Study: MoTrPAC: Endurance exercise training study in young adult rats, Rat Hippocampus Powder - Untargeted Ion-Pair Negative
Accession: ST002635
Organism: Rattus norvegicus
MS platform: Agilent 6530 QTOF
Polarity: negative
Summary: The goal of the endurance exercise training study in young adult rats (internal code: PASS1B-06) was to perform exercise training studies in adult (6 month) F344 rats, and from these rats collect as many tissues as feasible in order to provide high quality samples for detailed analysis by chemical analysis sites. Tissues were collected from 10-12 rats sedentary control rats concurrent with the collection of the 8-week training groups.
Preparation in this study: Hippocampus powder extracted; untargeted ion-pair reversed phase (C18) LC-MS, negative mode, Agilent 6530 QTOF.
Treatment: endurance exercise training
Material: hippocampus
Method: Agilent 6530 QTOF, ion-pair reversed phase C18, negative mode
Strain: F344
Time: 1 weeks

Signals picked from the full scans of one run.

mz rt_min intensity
365.136 4.48 2.5e3
216.854 4.51 1.3e3
499.177 4.51 1.1e3
1038.933 4.53 1.1e3
199.851 4.59 1.7e3
447.923 4.59 1.2e3
201.958 4.61 1.1e3
99.926 4.63 1.5e3
442.084 4.68 2.1e3
404.064 4.68 1.5e3
340.035 4.68 1.3e3
1037.931 4.69 2.8e3
102.976 4.69 2.5e3
498.023 4.69 1.3e3
422.037 4.69 1.2e3
351.134 4.69 1.2e3
322.060 4.69 1.1e3
504.041 4.69 1.1e3
118.925 4.71 2.6e3
509.123 4.71 1.3e3
130.945 4.73 2.3e3
117.930 4.73 1.2e3
115.922 4.73 1.1e3
427.120 4.73 1.1e3
141.017 4.84 1.5e3
570.106 4.84 1.1e3
652.179 4.86 1.8e3
998.189 4.86 1.0e3
429.030 4.87 1.3e3
645.089 4.89 2.1e3
603.041 4.89 1.7e3
1013.156 4.89 1.1e3
569.104 4.91 4.8e3
975.207 4.91 4.0e3
997.191 4.91 1.9e3
1075.131 4.91 1.3e3
585.072 4.91 1.1e3
383.114 4.91 1.0e3
660.055 4.92 1.5e3
634.154 4.92 1.4e3
